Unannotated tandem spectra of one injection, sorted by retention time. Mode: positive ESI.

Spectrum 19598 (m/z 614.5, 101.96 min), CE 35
271.3=3.4
282.3=2.4
315.3=4.2
356.9=2.2
415.3=8.7
509.2=2.9
553.3=2.2
565.3=3.1
595.8=7.9
597.3=100.0

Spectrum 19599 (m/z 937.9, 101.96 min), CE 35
373.2=12.3
417.2=18.6
431.2=5.4
625.5=100.0
642.4=8.9
643.1=22.4
666.2=6.8
679.7=4.0
863.9=7.3
919.6=6.3

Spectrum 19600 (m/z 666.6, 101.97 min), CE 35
402.7=39.3
540.1=50.0
551.6=80.7
579.7=54.7
590.9=34.9
597.5=88.0
607.4=42.6
625.4=62.4
649.4=100.0
650.2=76.0

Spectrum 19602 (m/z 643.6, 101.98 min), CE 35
313.5=10.3
375.4=15.3
387.0=12.2
511.7=10.4
527.5=12.4
555.5=15.1
607.7=15.8
608.6=15.1
625.5=100.0
626.4=41.8

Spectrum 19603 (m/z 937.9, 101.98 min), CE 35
373.3=5.5
435.4=5.9
533.7=3.8
625.5=100.0
642.5=14.3
643.1=22.7
648.0=6.4
666.0=6.7
863.9=5.8
901.4=3.8

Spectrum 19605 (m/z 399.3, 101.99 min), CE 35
187.1=6.4
327.3=100.0
352.4=9.3
353.5=4.6
381.5=2.7

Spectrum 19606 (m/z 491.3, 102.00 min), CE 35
291.1=5.3
292.3=5.4
319.3=100.0
320.3=45.6
321.4=1.7
347.3=1.5
375.3=71.5
376.4=32.9
473.2=2.5
474.4=3.3

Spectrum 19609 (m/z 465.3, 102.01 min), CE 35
209.2=7.0
225.2=2.2
265.2=3.3
293.2=18.9
321.3=100.0
332.7=2.1
349.1=12.0
377.4=52.1
405.4=2.9
447.4=4.2

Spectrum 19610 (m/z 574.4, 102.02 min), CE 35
355.4=14.0
425.4=100.0
442.6=4.3
443.4=5.2
451.4=4.3
469.3=4.8
525.2=3.7
555.5=4.2
556.4=8.7
557.2=4.5

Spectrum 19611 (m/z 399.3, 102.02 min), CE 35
187.1=9.2
211.4=1.3
285.2=1.3
301.3=1.1
327.2=100.0
352.4=3.3
353.5=3.2
381.2=4.6

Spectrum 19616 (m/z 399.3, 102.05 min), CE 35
187.1=6.6
285.5=1.1
327.3=100.0
352.5=2.6
353.5=1.8
381.3=4.4

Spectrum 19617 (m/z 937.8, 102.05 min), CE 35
371.3=3.2
373.2=5.4
417.1=5.2
429.1=2.5
431.2=3.0
625.5=100.0
642.9=16.7
666.1=7.0
863.8=9.4
919.8=4.3

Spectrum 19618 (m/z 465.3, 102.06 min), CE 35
209.0=9.5
265.2=5.0
293.2=15.5
306.4=4.0
321.3=100.0
349.3=5.5
355.5=2.8
377.4=36.0
447.1=14.9
447.9=3.1

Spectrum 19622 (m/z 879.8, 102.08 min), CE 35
625.6=3.3
861.9=100.0

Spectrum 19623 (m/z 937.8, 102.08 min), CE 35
373.4=15.4
625.5=100.0
642.8=14.9
643.4=4.1
685.6=5.1
863.8=6.2
877.9=5.7
901.8=4.5
920.3=4.5
921.8=3.7

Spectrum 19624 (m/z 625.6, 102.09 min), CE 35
351.3=15.7
369.4=30.4
373.2=100.0
551.6=87.6
552.5=38.7
553.4=16.4
565.4=63.7
566.4=18.8
593.4=22.6
607.3=22.3

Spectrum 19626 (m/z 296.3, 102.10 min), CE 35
119.0=15.6
212.4=23.1
214.1=15.6
235.2=17.8
252.2=14.7
260.2=15.6
264.4=57.9
269.1=39.0
278.1=100.0
279.0=27.8

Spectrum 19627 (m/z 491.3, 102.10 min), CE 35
263.0=1.8
274.1=1.2
291.2=14.7
319.4=100.0
320.5=1.2
347.4=5.8
375.4=54.7
403.1=2.1
441.4=4.1
473.5=4.4

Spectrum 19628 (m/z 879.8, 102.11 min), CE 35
625.4=2.3
861.9=100.0

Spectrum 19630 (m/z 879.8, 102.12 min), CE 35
625.6=2.1
626.5=2.9
861.9=40.6
862.9=100.0

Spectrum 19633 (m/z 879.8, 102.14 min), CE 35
625.6=2.8
643.0=1.3
861.9=100.0

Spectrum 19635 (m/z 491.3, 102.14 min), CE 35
274.0=3.7
291.3=24.3
319.3=100.0
320.4=3.2
347.3=9.8
374.7=2.4
375.4=38.5
403.3=2.9
441.3=2.3
473.4=6.0

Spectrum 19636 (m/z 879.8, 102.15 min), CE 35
626.5=1.3
861.9=47.0
862.9=100.0

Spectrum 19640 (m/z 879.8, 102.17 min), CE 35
625.5=2.7
626.6=2.4
861.9=77.2
862.9=100.0

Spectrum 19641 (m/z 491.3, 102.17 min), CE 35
291.1=13.9
319.3=100.0
341.9=10.0
347.3=10.7
375.4=47.4
376.4=5.6
403.4=4.3
447.6=4.4
459.5=5.2
473.4=5.3

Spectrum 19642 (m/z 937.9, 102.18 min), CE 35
373.3=9.3
417.1=10.2
429.3=3.6
431.3=4.0
625.5=100.0
642.2=5.6
643.0=14.3
666.1=4.2
863.8=9.0
919.6=5.2

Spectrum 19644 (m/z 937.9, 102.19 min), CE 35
373.3=6.0
417.3=13.4
429.2=5.3
431.2=6.8
625.5=100.0
642.7=15.6
643.5=11.1
665.7=5.9
863.9=12.9
920.7=6.4

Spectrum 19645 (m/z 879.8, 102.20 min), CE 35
626.8=2.2
627.6=3.3
862.3=6.1
862.9=80.4
863.9=100.0

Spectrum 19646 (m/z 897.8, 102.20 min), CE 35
255.2=45.7
369.4=29.2
627.3=42.6
658.5=26.0
736.6=41.0
748.6=100.0
853.5=21.8
861.7=47.4
879.5=48.3
897.5=49.7

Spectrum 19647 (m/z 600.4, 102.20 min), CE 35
353.3=8.0
390.0=2.8
451.4=100.0
464.3=3.4
469.3=14.7
479.1=6.0
568.3=5.3
581.7=8.4
582.4=25.0
583.4=13.6

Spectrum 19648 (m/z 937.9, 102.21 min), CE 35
374.4=10.9
417.1=37.0
431.1=26.1
625.5=40.2
626.6=100.0
642.8=12.1
643.8=14.0
685.9=14.5
686.7=8.2
880.7=9.3

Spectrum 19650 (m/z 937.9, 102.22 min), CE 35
417.2=62.2
418.1=9.9
431.2=19.1
432.3=8.0
625.5=100.0
626.6=76.7
643.1=22.8
643.9=18.9
685.8=11.6
865.0=8.7

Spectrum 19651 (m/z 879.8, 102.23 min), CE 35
625.7=1.7
626.7=3.9
627.6=2.0
862.9=61.5
863.8=100.0

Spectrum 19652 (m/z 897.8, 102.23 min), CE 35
435.5=14.7
464.6=18.1
556.4=23.5
657.5=15.8
736.6=100.0
825.2=24.2
878.9=15.8
879.6=56.5
880.7=41.7
898.0=17.3

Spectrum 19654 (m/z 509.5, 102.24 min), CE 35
237.2=30.4
254.5=20.8
255.2=100.0
309.5=11.3
339.3=9.9
393.2=8.8
449.3=7.8
465.8=7.1
491.1=36.0
492.0=7.3

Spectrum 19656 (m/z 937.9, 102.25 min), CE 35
415.2=20.3
417.2=71.1
418.1=42.8
431.0=35.4
602.3=13.4
625.7=78.7
626.7=100.0
643.0=28.3
685.7=18.8
864.9=23.7

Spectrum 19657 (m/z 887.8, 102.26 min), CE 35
334.3=11.8
372.2=11.1
373.2=100.0
374.2=15.9
625.4=44.7
679.6=24.1
735.5=10.3
753.7=10.6
799.8=10.6
869.7=39.6

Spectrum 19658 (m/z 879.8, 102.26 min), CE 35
626.6=3.0
627.6=1.9
862.9=97.9
863.9=100.0

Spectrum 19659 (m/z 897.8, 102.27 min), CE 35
271.4=30.9
463.6=27.5
551.5=100.0
654.6=47.2
677.5=30.8
736.8=98.9
839.5=37.7
852.4=29.6
879.6=62.0
897.6=45.4

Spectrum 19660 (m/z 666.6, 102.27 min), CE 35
356.4=19.5
478.5=21.7
522.6=20.5
550.0=40.9
550.7=28.3
579.6=20.3
580.7=24.2
648.0=100.0
648.8=50.5
649.9=39.0

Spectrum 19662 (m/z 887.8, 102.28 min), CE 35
351.2=24.8
373.3=100.0
374.1=8.9
388.9=8.6
391.0=22.0
500.2=11.1
625.4=39.8
643.2=11.5
755.9=8.6
869.1=11.9

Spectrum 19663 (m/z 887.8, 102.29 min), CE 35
371.6=10.5
373.2=100.0
374.1=9.6
557.9=10.9
571.8=11.4
625.4=39.6
626.6=22.4
642.8=13.7
665.9=9.0
785.2=10.3

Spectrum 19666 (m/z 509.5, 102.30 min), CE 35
237.2=14.6
255.2=100.0
299.3=10.8
309.3=14.4
314.9=16.3
327.1=13.8
337.4=9.0
473.6=17.0
491.4=54.6
492.6=9.5

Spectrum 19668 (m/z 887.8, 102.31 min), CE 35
373.2=100.0
373.9=10.9
391.2=27.8
525.3=10.4
625.5=53.9
626.6=15.6
635.6=25.6
636.8=12.0
643.1=46.9
869.5=15.0

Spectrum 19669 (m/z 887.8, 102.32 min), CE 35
343.2=5.2
373.2=100.0
374.4=22.2
390.7=11.9
460.3=5.2
624.8=9.6
625.5=37.7
626.4=16.2
635.8=7.0
642.9=8.9

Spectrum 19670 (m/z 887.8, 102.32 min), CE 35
371.2=16.0
373.3=64.8
374.3=61.7
389.1=12.5
465.1=11.8
625.7=55.2
626.5=100.0
627.4=35.8
666.2=13.0
705.5=20.6

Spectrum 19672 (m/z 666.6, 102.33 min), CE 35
549.6=22.4
550.4=78.1
580.5=24.7
594.4=26.6
599.7=20.5
609.4=32.2
621.1=22.6
638.6=21.3
648.7=100.0
649.4=23.4

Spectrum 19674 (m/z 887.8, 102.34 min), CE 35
371.3=13.2
373.3=100.0
374.3=38.8
391.0=17.2
625.4=84.9
626.6=29.8
636.9=13.8
643.5=16.3
665.1=12.8
870.4=13.6

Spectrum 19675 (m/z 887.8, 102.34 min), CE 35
373.1=100.0
374.2=57.7
375.4=19.8
443.6=19.4
535.6=18.7
625.6=26.6
626.6=75.6
627.7=18.2
644.0=24.7
871.8=32.8

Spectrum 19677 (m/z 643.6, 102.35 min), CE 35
226.4=11.9
326.1=11.9
363.4=16.6
407.4=12.1
494.3=12.1
573.6=16.5
597.7=12.7
599.6=15.5
612.2=24.9
625.5=100.0

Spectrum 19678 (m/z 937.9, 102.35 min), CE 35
392.4=27.9
417.3=57.4
418.3=56.3
419.3=24.6
431.2=36.2
432.2=44.4
626.7=76.8
627.5=100.0
644.2=24.6
921.5=42.9

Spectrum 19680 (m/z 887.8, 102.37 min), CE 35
373.3=92.1
374.2=64.1
375.3=20.8
575.8=20.5
625.7=58.1
626.7=100.0
627.4=46.8
643.4=21.5
801.6=18.1
845.9=20.0

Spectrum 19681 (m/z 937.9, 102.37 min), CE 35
417.2=69.9
418.3=100.0
430.5=39.4
435.1=48.6
626.5=65.8
627.7=65.5
834.1=35.6
865.4=47.7
879.5=34.8
921.8=45.8

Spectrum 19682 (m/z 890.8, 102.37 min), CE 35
354.5=22.2
372.4=24.6
373.3=73.9
374.4=100.0
375.3=55.2
625.9=21.7
627.0=75.1
627.6=81.9
830.8=23.1
872.6=31.1

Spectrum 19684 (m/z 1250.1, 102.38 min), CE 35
743.3=9.9
937.9=32.9
938.8=19.8
963.8=4.3
981.7=23.4
995.7=81.2
998.0=7.1
1036.4=4.0
1233.9=100.0
1234.9=13.5

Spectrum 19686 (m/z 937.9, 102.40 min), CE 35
417.1=83.8
418.2=100.0
419.3=67.8
431.1=63.7
432.1=74.2
626.6=76.4
627.5=53.3
687.5=39.7
865.2=13.5
921.9=44.4

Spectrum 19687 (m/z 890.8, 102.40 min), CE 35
255.3=47.9
373.2=95.0
374.3=47.5
393.0=51.3
625.6=46.2
626.4=43.0
627.3=100.0
628.3=72.3
645.0=71.8
846.8=54.6

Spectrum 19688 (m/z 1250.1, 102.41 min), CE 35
743.4=40.7
782.2=29.1
936.3=39.6
937.7=84.9
947.6=32.1
981.7=45.2
1204.4=18.7
1221.2=17.7
1232.2=18.0
1234.0=100.0

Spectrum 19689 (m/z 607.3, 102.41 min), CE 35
519.4=15.5
520.4=3.7
547.4=100.0
548.4=21.9
561.4=4.6
575.5=11.8
579.4=93.9
580.5=24.4
588.4=5.2
589.3=12.3

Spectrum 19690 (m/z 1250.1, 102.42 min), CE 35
729.2=3.5
743.4=15.9
937.9=12.3
981.6=36.3
982.4=2.4
995.7=60.8
998.0=3.2
1013.7=9.4
1014.8=1.6
1233.9=100.0

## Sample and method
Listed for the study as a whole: food metagenome, blank sample
Mass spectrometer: LTQ-FT (Thermo Fisher Scientific)
Run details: food: Cheese (Parmesan); organism: food metagenome
Dataset: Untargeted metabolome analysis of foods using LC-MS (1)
